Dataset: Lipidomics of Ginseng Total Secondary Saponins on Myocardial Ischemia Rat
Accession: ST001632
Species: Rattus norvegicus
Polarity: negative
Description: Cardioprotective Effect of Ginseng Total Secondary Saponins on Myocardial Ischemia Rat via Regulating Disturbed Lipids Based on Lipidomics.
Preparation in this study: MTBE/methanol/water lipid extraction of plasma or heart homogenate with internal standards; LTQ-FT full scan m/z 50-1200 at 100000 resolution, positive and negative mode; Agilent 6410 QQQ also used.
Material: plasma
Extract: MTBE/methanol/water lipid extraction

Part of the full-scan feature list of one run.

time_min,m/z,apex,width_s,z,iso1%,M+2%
23.09,713.459,1.5e3,8,-,-,-
23.12,717.478,1.8e3,10,-,-,-
23.14,791.491,1.6e3,10,-,-,-
23.18,966.664,2.2e3,14,-,-,-
23.18,713.442,8.1e2,11,-,-,-
23.20,851.566,2.7e3,7,-,-,-
23.20,844.565,1.7e3,13,-,-,-
23.20,905.580,1.5e3,8,-,-,-
23.22,871.552,9.6e2,4,-,-,-
23.27,879.597,1.7e3,25,-,-,-
23.34,898.581,2.0e3,12,-,-,-
23.36,747.566,1.8e3,12,-,-,-
23.38,894.548,2.4e3,16,-,-,-
23.42,713.455,1.5e3,25,-,-,-
23.47,805.410,2.8e3,5,-,-,-
23.47,844.565,1.7e3,17,-,-,-
23.49,922.582,1.2e3,12,-,-,-
23.56,870.549,2.1e3,17,-,-,-
23.56,717.479,1.5e3,12,-,-,-
23.60,736.482,1.4e3,10,-,-,-
23.60,713.455,1.1e3,13,-,-,-
23.60,885.524,1.0e3,12,-,-,-
23.65,747.566,2.2e3,14,-,-,-
23.67,851.565,2.0e3,16,-,-,-
23.67,894.549,1.6e3,9,-,-,-
23.69,790.582,2.0e3,8,-,-,-
23.69,941.640,1.7e3,12,-,-,-
23.82,736.481,1.8e3,8,-,-,-
23.87,844.564,1.5e3,10,-,-,-
